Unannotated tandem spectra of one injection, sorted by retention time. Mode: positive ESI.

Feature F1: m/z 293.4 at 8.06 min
277.4 : 1.00; 137.2 : 0.59; 217.3 : 0.55; 235.4 : 0.54; 203.3 : 0.44; 175.3 : 0.38; 263.4 : 0.36; 175.2 : 0.35; 249.4 : 0.32; 119.2 : 0.31; 245.4 : 0.31; 161.3 : 0.31; 217.3 : 0.30; 263.4 : 0.28; 235.3 : 0.28; 189.3 : 0.27

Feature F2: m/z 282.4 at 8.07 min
250.4 : 1.00; 222.3 : 0.51; 190.3 : 0.46; 218.3 : 0.43; 162.3 : 0.31; 265.4 : 0.25; 282.4 : 0.19; 282.5 : 0.19; 282.5 : 0.17; 247.4 : 0.15; 208.3 : 0.14; 191.3 : 0.13; 111.2 : 0.12; 223.3 : 0.12; 148.2 : 0.12; 107.2 : 0.12

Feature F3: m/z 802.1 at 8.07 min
173.5 : 1.00; 802.1 : 0.43; 173.5 : 0.25; 103.1 : 0.23; 113.1 : 0.15; 768.1 : 0.15; 717.0 : 0.12; 687.9 : 0.12; 377.5 : 0.12; 261.3 : 0.12; 111.2 : 0.12; 532.5 : 0.12; 593.8 : 0.12; 785.1 : 0.11; 293.4 : 0.11; 264.4 : 0.11; 724.0 : 0.11; 218.3 : 0.10; 276.3 : 0.10; 157.3 : 0.10; 203.9 : 0.10; 198.5 : 0.09

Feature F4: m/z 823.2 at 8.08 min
173.5 : 1.00; 173.6 : 0.32; 823.2 : 0.21; 333.4 : 0.11; 407.6 : 0.11; 338.5 : 0.11; 531.9 : 0.11; 260.4 : 0.10; 405.0 : 0.10; 300.3 : 0.10; 201.6 : 0.09; 213.6 : 0.09; 183.8 : 0.08; 119.2 : 0.07; 160.3 : 0.07; 116.4 : 0.07; 117.2 : 0.07; 129.2 : 0.07; 108.5 : 0.06; 97.6 : 0.05; 90.8 : 0.05; 89.8 : 0.05

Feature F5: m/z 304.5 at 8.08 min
237.3 : 1.00; 177.3 : 0.34; 195.3 : 0.25; 163.2 : 0.23; 223.3 : 0.15; 181.3 : 0.15; 205.3 : 0.14; 269.4 : 0.12; 121.2 : 0.11; 149.2 : 0.08; 209.3 : 0.07; 255.4 : 0.06; 238.4 : 0.05; 111.2 : 0.04; 219.3 : 0.04

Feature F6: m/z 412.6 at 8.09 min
395.6 : 1.00; 377.5 : 0.97; 363.5 : 0.73; 317.5 : 0.57; 349.5 : 0.56; 345.5 : 0.50; 335.5 : 0.41; 412.6 : 0.38; 299.4 : 0.37; 289.4 : 0.36; 303.4 : 0.36; 359.5 : 0.36; 412.7 : 0.35; 331.5 : 0.32; 285.4 : 0.30; 335.4 : 0.27; 377.6 : 0.27

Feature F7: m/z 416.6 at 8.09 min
367.5 : 1.00; 381.5 : 0.94; 416.7 : 0.93; 349.5 : 0.87; 321.5 : 0.79; 399.6 : 0.60; 289.4 : 0.54; 307.4 : 0.53; 339.5 : 0.53; 261.4 : 0.50; 353.5 : 0.48; 303.4 : 0.47; 381.6 : 0.45; 247.3 : 0.37; 293.4 : 0.36; 331.4 : 0.34; 335.4 : 0.33; 416.7 : 0.25

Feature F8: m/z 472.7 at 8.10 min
437.6 : 1.00; 405.6 : 0.80; 423.6 : 0.75; 455.6 : 0.57; 377.5 : 0.51; 419.6 : 0.44; 359.5 : 0.43; 345.5 : 0.39; 409.6 : 0.38; 363.5 : 0.36; 391.6 : 0.34; 387.5 : 0.32; 437.6 : 0.31; 391.5 : 0.30; 437.6 : 0.29; 377.5 : 0.28; 472.8 : 0.23; 472.7 : 0.16

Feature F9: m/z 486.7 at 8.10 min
453.6 : 1.00; 421.6 : 0.85; 439.6 : 0.84; 421.6 : 0.66; 453.7 : 0.59; 361.5 : 0.56; 379.5 : 0.52; 435.6 : 0.52; 393.5 : 0.51; 435.6 : 0.49; 411.6 : 0.43; 454.6 : 0.43; 375.5 : 0.41; 425.6 : 0.40; 315.4 : 0.38; 471.7 : 0.37; 407.5 : 0.35; 403.5 : 0.34; 472.7 : 0.21

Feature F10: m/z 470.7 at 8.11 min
435.6 : 1.00; 435.6 : 0.89; 453.6 : 0.81; 421.6 : 0.78; 403.5 : 0.66; 375.5 : 0.50; 407.6 : 0.45; 403.6 : 0.44; 453.7 : 0.43; 357.5 : 0.40; 393.5 : 0.39; 389.5 : 0.36; 357.5 : 0.34; 329.5 : 0.33; 417.6 : 0.32; 361.5 : 0.32; 343.5 : 0.31; 470.7 : 0.29

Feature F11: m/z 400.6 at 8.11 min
365.5 : 1.00; 351.5 : 0.79; 383.5 : 0.78; 333.5 : 0.64; 305.4 : 0.56; 337.5 : 0.43; 287.4 : 0.40; 347.5 : 0.36; 319.5 : 0.34; 245.4 : 0.33; 273.4 : 0.33; 323.5 : 0.33; 351.5 : 0.32; 383.5 : 0.32; 291.4 : 0.31; 259.4 : 0.27; 400.7 : 0.23

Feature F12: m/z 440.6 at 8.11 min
408.6 : 1.00; 423.6 : 0.61; 405.6 : 0.53; 405.6 : 0.46; 391.5 : 0.46; 345.5 : 0.35; 440.6 : 0.30; 363.5 : 0.30; 423.6 : 0.28; 377.5 : 0.27; 373.5 : 0.26; 331.4 : 0.25; 440.7 : 0.21; 409.6 : 0.21; 373.5 : 0.20; 387.6 : 0.19; 345.5 : 0.18; 440.7 : 0.09

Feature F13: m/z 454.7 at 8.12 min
437.6 : 1.00; 419.6 : 0.91; 405.6 : 0.73; 359.5 : 0.54; 387.5 : 0.54; 454.7 : 0.51; 377.5 : 0.47; 419.6 : 0.47; 373.5 : 0.35; 345.5 : 0.34; 391.6 : 0.34; 341.5 : 0.32; 401.6 : 0.29; 437.7 : 0.28; 299.4 : 0.27; 401.6 : 0.25; 437.6 : 0.25; 327.4 : 0.24; 454.7 : 0.14

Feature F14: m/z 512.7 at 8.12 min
477.7 : 1.00; 477.6 : 0.86; 463.6 : 0.71; 445.6 : 0.62; 495.7 : 0.58; 495.7 : 0.57; 459.7 : 0.54; 417.6 : 0.48; 463.7 : 0.44; 445.6 : 0.40; 478.7 : 0.38; 427.6 : 0.38; 449.6 : 0.34; 385.5 : 0.32; 357.5 : 0.32; 173.5 : 0.30; 459.6 : 0.30; 431.6 : 0.30; 399.6 : 0.30; 399.5 : 0.28; 417.6 : 0.28; 478.7 : 0.28

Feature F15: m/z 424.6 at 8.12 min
407.6 : 1.00; 389.5 : 0.91; 375.5 : 0.55; 329.5 : 0.51; 424.6 : 0.50; 361.5 : 0.46; 347.5 : 0.45; 389.6 : 0.39; 424.7 : 0.38; 357.5 : 0.36; 301.4 : 0.32; 343.5 : 0.31; 407.6 : 0.30; 315.4 : 0.26; 311.4 : 0.24; 424.6 : 0.24; 333.5 : 0.23; 424.7 : 0.12

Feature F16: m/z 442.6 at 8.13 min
409.6 : 1.00; 395.5 : 0.99; 409.6 : 0.86; 427.6 : 0.71; 349.5 : 0.70; 377.5 : 0.68; 109.2 : 0.66; 169.3 : 0.63; 395.6 : 0.55; 377.5 : 0.51; 317.4 : 0.46; 367.5 : 0.46; 335.4 : 0.40; 427.6 : 0.40; 363.5 : 0.40; 349.5 : 0.39

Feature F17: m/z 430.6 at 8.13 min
430.7 : 1.00; 395.6 : 0.37; 363.5 : 0.30; 381.5 : 0.25; 335.5 : 0.24; 413.6 : 0.20; 317.5 : 0.18; 381.5 : 0.17; 345.5 : 0.15; 377.5 : 0.14; 303.4 : 0.14; 353.5 : 0.14; 413.6 : 0.14; 349.5 : 0.13; 395.5 : 0.12; 321.5 : 0.12; 367.5 : 0.12

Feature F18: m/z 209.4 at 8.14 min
109.2 : 1.00; 85.0 : 0.48; 149.2 : 0.36; 93.2 : 0.30; 107.2 : 0.25; 67.1 : 0.25; 209.4 : 0.25; 111.2 : 0.22; 209.3 : 0.22; 121.2 : 0.21; 133.2 : 0.20; 149.3 : 0.20; 125.2 : 0.18; 191.3 : 0.17; 81.2 : 0.16; 135.2 : 0.16; 69.1 : 0.15; 103.1 : 0.08; 126.1 : 0.08; 144.1 : 0.05; 86.0 : 0.05; 127.1 : 0.05

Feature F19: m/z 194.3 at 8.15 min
194.3 : 1.00; 153.2 : 0.10; 135.2 : 0.10; 138.2 : 0.04; 173.5 : 0.03; 137.2 : 0.03; 179.3 : 0.03; 57.1 : 0.03; 130.1 : 0.03; 58.1 : 0.03; 194.3 : 0.02; 107.2 : 0.02; 149.2 : 0.02; 107.2 : 0.02; 121.2 : 0.02; 93.2 : 0.02; 176.2 : 0.02; 134.2 : 0.02; 148.2 : 0.01; 112.1 : 0.01; 71.0 : 0.01; 163.8 : 0.01

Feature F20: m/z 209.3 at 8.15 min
109.2 : 1.00; 85.0 : 0.63; 93.2 : 0.61; 209.4 : 0.60; 149.2 : 0.49; 97.2 : 0.36; 149.3 : 0.34; 133.2 : 0.33; 81.2 : 0.32; 209.3 : 0.30; 95.1 : 0.30; 121.2 : 0.30; 107.2 : 0.29; 67.1 : 0.28; 105.2 : 0.25; 71.1 : 0.25; 163.3 : 0.23; 103.1 : 0.13; 55.1 : 0.10; 126.1 : 0.09; 86.0 : 0.06; 144.1 : 0.06

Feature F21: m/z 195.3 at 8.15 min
137.2 : 1.00; 121.2 : 0.59; 195.3 : 0.34; 177.3 : 0.23; 93.2 : 0.20; 109.2 : 0.20; 149.3 : 0.17; 107.2 : 0.16; 119.2 : 0.15; 135.3 : 0.14; 111.2 : 0.13; 85.1 : 0.13; 67.1 : 0.12; 81.2 : 0.07; 79.1 : 0.06; 95.2 : 0.06; 114.1 : 0.05

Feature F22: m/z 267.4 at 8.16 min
249.4 : 1.00; 111.2 : 0.96; 109.2 : 0.89; 209.3 : 0.73; 189.3 : 0.59; 93.2 : 0.54; 95.1 : 0.52; 173.3 : 0.51; 191.3 : 0.48; 267.4 : 0.48; 207.3 : 0.45; 147.2 : 0.45; 207.3 : 0.44; 133.2 : 0.43; 231.4 : 0.40; 173.5 : 0.39

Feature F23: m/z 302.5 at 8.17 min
235.4 : 1.00; 267.4 : 0.54; 249.4 : 0.44; 193.3 : 0.39; 111.2 : 0.20; 302.6 : 0.19; 99.1 : 0.17; 175.3 : 0.17; 217.3 : 0.17; 95.1 : 0.16; 135.3 : 0.12; 133.2 : 0.11; 239.4 : 0.11; 135.2 : 0.11; 302.5 : 0.09; 173.5 : 0.09; 115.2 : 0.06; 123.2 : 0.05

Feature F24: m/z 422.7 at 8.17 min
422.7 : 1.00; 405.6 : 0.22; 387.6 : 0.19; 422.6 : 0.12; 345.5 : 0.11; 327.5 : 0.09; 373.5 : 0.09; 359.5 : 0.09; 299.4 : 0.09; 341.5 : 0.08

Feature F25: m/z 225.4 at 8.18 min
225.4 : 1.00; 197.3 : 0.79; 57.1 : 0.49; 161.3 : 0.33; 125.2 : 0.30; 121.2 : 0.30; 107.2 : 0.27; 95.2 : 0.26; 81.2 : 0.24; 93.2 : 0.21; 119.2 : 0.21; 179.3 : 0.18; 105.2 : 0.17; 67.1 : 0.17; 79.1 : 0.14; 111.2 : 0.14; 85.0 : 0.09; 118.1 : 0.06; 55.1 : 0.05; 141.1 : 0.05

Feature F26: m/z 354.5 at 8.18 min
145.2 : 1.00; 73.1 : 0.98; 319.5 : 0.84; 337.5 : 0.81; 291.4 : 0.40; 259.4 : 0.37; 277.4 : 0.37; 277.4 : 0.36; 354.5 : 0.33; 305.4 : 0.33; 87.1 : 0.31; 217.3 : 0.31; 337.5 : 0.31; 231.3 : 0.29; 323.4 : 0.29; 273.4 : 0.27

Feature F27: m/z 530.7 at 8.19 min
497.7 : 1.00; 483.7 : 0.88; 514.8 : 0.84; 465.6 : 0.70; 465.6 : 0.69; 437.6 : 0.63; 515.7 : 0.63; 451.6 : 0.56; 405.6 : 0.56; 497.7 : 0.50; 498.7 : 0.50; 466.6 : 0.49; 167.2 : 0.46; 409.6 : 0.45; 423.5 : 0.44; 151.2 : 0.44; 483.6 : 0.44; 205.3 : 0.43; 419.6 : 0.42; 153.2 : 0.42; 415.6 : 0.42; 327.4 : 0.42

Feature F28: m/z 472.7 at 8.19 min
405.6 : 1.00; 437.6 : 0.85; 423.6 : 0.78; 377.5 : 0.53; 345.5 : 0.43; 359.5 : 0.42; 455.6 : 0.39; 419.6 : 0.36; 423.5 : 0.34; 391.5 : 0.33; 387.5 : 0.33; 363.5 : 0.32; 317.5 : 0.31; 437.7 : 0.29; 373.5 : 0.29; 438.6 : 0.28; 391.6 : 0.27; 472.8 : 0.19; 472.7 : 0.14

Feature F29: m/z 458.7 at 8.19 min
409.6 : 1.00; 423.6 : 0.98; 391.5 : 0.69; 363.5 : 0.60; 441.6 : 0.56; 423.6 : 0.55; 331.4 : 0.43; 345.5 : 0.42; 391.6 : 0.37; 377.5 : 0.35; 381.5 : 0.35; 395.6 : 0.34; 349.5 : 0.32; 405.6 : 0.30; 303.4 : 0.30; 405.6 : 0.29; 458.7 : 0.23

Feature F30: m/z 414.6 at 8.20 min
379.6 : 1.00; 397.5 : 0.58; 397.6 : 0.57; 365.5 : 0.55; 365.5 : 0.51; 347.5 : 0.49; 379.5 : 0.48; 319.5 : 0.46; 319.4 : 0.39; 351.5 : 0.38; 337.5 : 0.37; 361.5 : 0.36; 301.4 : 0.32; 347.5 : 0.31; 305.4 : 0.30; 337.5 : 0.27; 414.7 : 0.21; 414.7 : 0.15

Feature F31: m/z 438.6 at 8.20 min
421.6 : 1.00; 403.6 : 0.86; 438.6 : 0.56; 389.5 : 0.50; 375.6 : 0.49; 343.5 : 0.48; 421.6 : 0.47; 438.6 : 0.41; 371.5 : 0.36; 361.5 : 0.36; 385.5 : 0.34; 403.5 : 0.33; 375.5 : 0.31; 357.5 : 0.29; 329.5 : 0.28; 297.4 : 0.26

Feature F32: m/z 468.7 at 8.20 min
433.6 : 1.00; 451.6 : 0.71; 419.6 : 0.50; 401.6 : 0.45; 451.6 : 0.44; 415.6 : 0.42; 355.5 : 0.41; 373.5 : 0.41; 419.5 : 0.37; 468.7 : 0.33; 433.6 : 0.32; 405.6 : 0.31; 391.6 : 0.30; 391.5 : 0.29; 433.7 : 0.29; 387.6 : 0.27; 341.5 : 0.27; 373.5 : 0.26; 468.7 : 0.17; 451.7 : 0.13; 468.7 : 0.13

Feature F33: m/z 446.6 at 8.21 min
411.6 : 1.00; 397.5 : 0.96; 379.5 : 0.95; 351.5 : 0.71; 319.4 : 0.62; 446.7 : 0.56; 291.4 : 0.47; 365.5 : 0.43; 337.5 : 0.42; 347.5 : 0.39; 365.5 : 0.39; 446.6 : 0.38; 273.4 : 0.37; 301.4 : 0.35; 361.5 : 0.34; 333.5 : 0.34; 446.7 : 0.34; 277.4 : 0.33; 446.7 : 0.32

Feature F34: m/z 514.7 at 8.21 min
479.7 : 1.00; 465.6 : 0.89; 447.6 : 0.81; 479.7 : 0.58; 497.7 : 0.54; 173.5 : 0.52; 419.6 : 0.48; 480.7 : 0.48; 401.6 : 0.46; 465.6 : 0.43; 387.5 : 0.41; 451.6 : 0.41; 498.7 : 0.40; 461.7 : 0.40; 461.6 : 0.39; 433.6 : 0.38; 429.6 : 0.36; 415.5 : 0.36; 447.6 : 0.36; 479.6 : 0.35; 497.7 : 0.33; 466.6 : 0.33

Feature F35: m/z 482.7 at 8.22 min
447.6 : 1.00; 465.6 : 0.78; 447.6 : 0.77; 465.7 : 0.71; 429.6 : 0.54; 433.6 : 0.53; 415.6 : 0.48; 415.6 : 0.48; 387.5 : 0.47; 482.7 : 0.47; 433.6 : 0.42; 482.7 : 0.36; 405.6 : 0.35; 387.6 : 0.34; 401.6 : 0.32; 186.3 : 0.32; 373.5 : 0.31; 419.6 : 0.31; 401.6 : 0.30; 482.8 : 0.23; 447.7 : 0.21; 466.7 : 0.17

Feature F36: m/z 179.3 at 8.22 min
135.2 : 1.00; 179.3 : 0.75; 151.3 : 0.49; 133.2 : 0.47; 95.1 : 0.44; 105.2 : 0.32; 57.1 : 0.27; 79.1 : 0.26; 119.2 : 0.25; 107.2 : 0.24; 91.1 : 0.24; 123.2 : 0.22; 179.3 : 0.19; 161.3 : 0.19; 81.2 : 0.17; 109.2 : 0.17; 55.1 : 0.14; 56.0 : 0.06; 115.1 : 0.05; 57.0 : 0.05

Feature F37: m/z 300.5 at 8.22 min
283.4 : 1.00; 139.2 : 0.83; 265.4 : 0.73; 97.2 : 0.39; 205.3 : 0.38; 223.3 : 0.38; 173.5 : 0.36; 223.4 : 0.35; 163.2 : 0.30; 123.2 : 0.29; 237.4 : 0.29; 109.2 : 0.27; 111.2 : 0.26; 177.3 : 0.26; 195.3 : 0.25; 209.3 : 0.25; 177.2 : 0.16

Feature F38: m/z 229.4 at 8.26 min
229.4 : 1.00; 147.3 : 0.99; 165.3 : 0.43; 81.2 : 0.40; 175.3 : 0.28; 123.2 : 0.24; 157.3 : 0.24; 119.2 : 0.24; 105.2 : 0.22; 91.1 : 0.18; 121.2 : 0.16; 67.1 : 0.14; 133.2 : 0.11; 97.2 : 0.10; 107.2 : 0.09; 193.3 : 0.09; 55.1 : 0.07

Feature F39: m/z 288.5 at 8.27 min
193.3 : 1.00; 239.4 : 0.54; 175.3 : 0.47; 257.4 : 0.28; 221.3 : 0.28; 133.2 : 0.26; 203.3 : 0.25; 271.4 : 0.17; 157.3 : 0.16; 121.2 : 0.10; 147.3 : 0.10; 95.2 : 0.07; 125.2 : 0.07; 123.2 : 0.07; 91.1 : 0.07; 93.2 : 0.06; 143.2 : 0.05

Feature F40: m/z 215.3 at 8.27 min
119.2 : 1.00; 137.2 : 0.79; 165.3 : 0.41; 201.3 : 0.32; 91.1 : 0.24; 147.2 : 0.21; 95.2 : 0.20; 109.2 : 0.13; 93.2 : 0.12; 67.1 : 0.08; 197.3 : 0.07; 101.1 : 0.06

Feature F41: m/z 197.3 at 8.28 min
119.2 : 1.00; 137.2 : 0.64; 91.1 : 0.33; 165.3 : 0.30; 147.2 : 0.24; 93.2 : 0.12; 123.2 : 0.10; 67.1 : 0.08; 95.2 : 0.08; 109.2 : 0.08; 197.3 : 0.07; 105.2 : 0.04

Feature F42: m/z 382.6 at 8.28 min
382.6 : 1.00; 365.5 : 0.72; 347.5 : 0.53; 333.5 : 0.48; 287.4 : 0.45; 305.4 : 0.42; 215.3 : 0.37; 319.5 : 0.37; 245.4 : 0.35; 382.6 : 0.35; 347.5 : 0.33; 350.5 : 0.33; 365.6 : 0.29; 273.4 : 0.26; 351.5 : 0.23; 259.4 : 0.23; 382.7 : 0.14

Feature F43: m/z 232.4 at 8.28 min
119.2 : 1.00; 137.2 : 0.92; 201.3 : 0.82; 165.3 : 0.70; 215.3 : 0.29; 197.3 : 0.27; 147.2 : 0.20; 95.2 : 0.16; 91.1 : 0.14; 109.2 : 0.13; 183.3 : 0.11; 93.2 : 0.10; 101.1 : 0.08; 155.3 : 0.05; 67.1 : 0.05; 123.2 : 0.04

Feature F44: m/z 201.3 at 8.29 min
119.2 : 1.00; 137.2 : 0.84; 201.3 : 0.45; 95.2 : 0.38; 91.1 : 0.34; 109.2 : 0.23; 93.2 : 0.21; 67.1 : 0.15; 147.2 : 0.13; 165.3 : 0.11; 101.1 : 0.11; 183.3 : 0.09; 55.1 : 0.05; 123.2 : 0.05; 155.3 : 0.05

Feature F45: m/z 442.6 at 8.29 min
117.2 : 1.00; 407.6 : 0.99; 393.5 : 0.77; 425.7 : 0.75; 375.5 : 0.66; 425.6 : 0.64; 347.5 : 0.56; 175.3 : 0.51; 365.5 : 0.46; 333.5 : 0.39; 329.5 : 0.39; 389.5 : 0.37; 287.4 : 0.33; 379.6 : 0.32; 407.6 : 0.31; 233.4 : 0.31; 315.4 : 0.31

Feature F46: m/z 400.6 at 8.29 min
365.5 : 1.00; 351.5 : 0.73; 305.4 : 0.65; 383.6 : 0.61; 333.5 : 0.58; 323.5 : 0.44; 291.4 : 0.40; 287.4 : 0.39; 273.4 : 0.36; 337.5 : 0.36; 245.4 : 0.31; 259.4 : 0.31; 383.5 : 0.29; 347.5 : 0.28; 400.7 : 0.28; 319.5 : 0.28; 351.5 : 0.26

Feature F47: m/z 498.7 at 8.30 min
463.7 : 1.00; 481.7 : 0.69; 449.6 : 0.55; 431.6 : 0.53; 449.6 : 0.50; 464.7 : 0.48; 403.6 : 0.43; 463.7 : 0.41; 417.6 : 0.40; 463.6 : 0.39; 403.5 : 0.37; 445.6 : 0.36; 481.6 : 0.35; 445.7 : 0.34; 385.5 : 0.31; 482.7 : 0.31; 435.6 : 0.30; 173.5 : 0.28; 435.6 : 0.27; 431.6 : 0.27; 371.5 : 0.27; 389.5 : 0.26

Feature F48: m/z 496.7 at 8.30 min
461.6 : 1.00; 479.7 : 0.93; 461.7 : 0.90; 447.6 : 0.69; 479.7 : 0.66; 429.6 : 0.62; 401.6 : 0.56; 443.6 : 0.50; 415.6 : 0.42; 433.6 : 0.40; 419.6 : 0.38; 429.6 : 0.38; 462.6 : 0.37; 387.5 : 0.36; 341.5 : 0.36; 383.5 : 0.36; 447.6 : 0.36; 443.6 : 0.35; 480.7 : 0.35; 496.7 : 0.34; 369.5 : 0.34; 496.8 : 0.25

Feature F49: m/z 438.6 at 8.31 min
421.6 : 1.00; 403.6 : 0.91; 438.6 : 0.62; 343.5 : 0.60; 375.6 : 0.59; 389.5 : 0.59; 421.6 : 0.55; 371.5 : 0.45; 438.6 : 0.44; 361.5 : 0.41; 385.5 : 0.39; 329.5 : 0.36; 357.5 : 0.33; 361.5 : 0.32; 403.5 : 0.31; 325.5 : 0.29; 438.8 : 0.29

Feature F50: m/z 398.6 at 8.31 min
381.5 : 1.00; 363.5 : 0.95; 349.5 : 0.94; 363.5 : 0.83; 303.4 : 0.71; 321.5 : 0.70; 381.6 : 0.64; 331.4 : 0.58; 289.4 : 0.54; 335.5 : 0.54; 331.5 : 0.50; 275.4 : 0.47; 243.3 : 0.43; 303.5 : 0.41; 257.4 : 0.41; 349.5 : 0.40

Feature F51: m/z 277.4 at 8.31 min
157.2 : 1.00; 133.2 : 0.24; 129.1 : 0.12; 105.1 : 0.08; 139.1 : 0.05

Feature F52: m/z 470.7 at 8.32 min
435.6 : 1.00; 435.6 : 0.84; 421.6 : 0.82; 453.6 : 0.73; 375.5 : 0.63; 403.5 : 0.62; 403.6 : 0.57; 421.6 : 0.55; 453.7 : 0.52; 417.6 : 0.43; 393.5 : 0.42; 375.6 : 0.41; 407.6 : 0.41; 329.5 : 0.38; 343.5 : 0.35; 361.5 : 0.34; 357.5 : 0.33; 470.7 : 0.24; 470.7 : 0.21

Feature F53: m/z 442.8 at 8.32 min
117.2 : 1.00; 425.7 : 0.73; 175.3 : 0.55; 407.6 : 0.27; 393.5 : 0.20; 233.4 : 0.19; 425.6 : 0.17; 375.5 : 0.15; 426.7 : 0.14; 251.4 : 0.12; 365.5 : 0.12; 347.5 : 0.12; 379.6 : 0.11; 393.5 : 0.10; 315.4 : 0.10; 333.5 : 0.10; 408.6 : 0.10; 329.5 : 0.09; 442.7 : 0.08

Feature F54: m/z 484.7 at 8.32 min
484.8 : 1.00; 449.6 : 0.11; 435.6 : 0.08; 417.6 : 0.06; 467.7 : 0.06; 389.5 : 0.06; 449.7 : 0.06; 466.8 : 0.04; 375.5 : 0.04; 431.6 : 0.04; 431.6 : 0.04; 407.6 : 0.04; 403.6 : 0.04; 450.6 : 0.04; 421.6 : 0.03; 357.5 : 0.03; 435.6 : 0.03; 417.6 : 0.03; 371.5 : 0.03; 467.7 : 0.03; 484.7 : 0.03; 403.5 : 0.03

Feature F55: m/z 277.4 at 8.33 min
157.2 : 1.00; 133.2 : 0.24; 129.1 : 0.11; 277.4 : 0.07; 105.1 : 0.06; 115.2 : 0.06; 139.1 : 0.05

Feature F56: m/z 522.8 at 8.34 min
505.7 : 1.00; 487.7 : 0.89; 487.7 : 0.74; 173.5 : 0.55; 506.7 : 0.50; 505.7 : 0.47; 455.6 : 0.47; 473.7 : 0.46; 522.7 : 0.46; 505.7 : 0.40; 427.6 : 0.40; 445.6 : 0.38; 469.7 : 0.38; 488.7 : 0.37; 473.6 : 0.35; 522.8 : 0.34; 469.7 : 0.34; 413.6 : 0.33; 459.7 : 0.33; 487.6 : 0.32; 522.8 : 0.31; 399.6 : 0.30

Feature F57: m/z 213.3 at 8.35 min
181.3 : 1.00; 153.2 : 0.87; 135.2 : 0.66; 93.2 : 0.27; 139.2 : 0.23; 107.2 : 0.11; 109.2 : 0.11; 111.2 : 0.11; 199.3 : 0.10; 117.2 : 0.10; 67.1 : 0.09; 163.2 : 0.09; 111.2 : 0.08; 79.1 : 0.08; 125.2 : 0.07; 55.1 : 0.06; 101.2 : 0.06

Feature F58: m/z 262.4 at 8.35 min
181.3 : 1.00; 213.3 : 0.37; 135.2 : 0.34; 153.2 : 0.26; 199.3 : 0.17; 93.2 : 0.11; 139.2 : 0.10; 163.2 : 0.05; 107.2 : 0.05; 119.2 : 0.04

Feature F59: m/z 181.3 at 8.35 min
153.2 : 1.00; 135.2 : 0.61; 181.3 : 0.50; 93.2 : 0.33; 111.2 : 0.26; 79.1 : 0.18; 55.1 : 0.17; 139.2 : 0.17; 117.1 : 0.17; 125.2 : 0.16; 107.2 : 0.14; 117.2 : 0.14; 111.2 : 0.13; 91.1 : 0.12; 181.3 : 0.10; 67.1 : 0.09; 123.2 : 0.09; 121.2 : 0.08; 140.1 : 0.07; 99.1 : 0.05

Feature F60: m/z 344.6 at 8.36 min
344.6 : 1.00; 229.4 : 0.10; 214.4 : 0.05; 230.4 : 0.01

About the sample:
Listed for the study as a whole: Synechococcus, environmental samples
Instrument: Orbitrap ID-X
Sample: extract: PPL solid-phase extraction; method: Orbitrap ID-X, positive mode, MS2
Dataset: DOM Interlab-LCMS 2021 - lab13
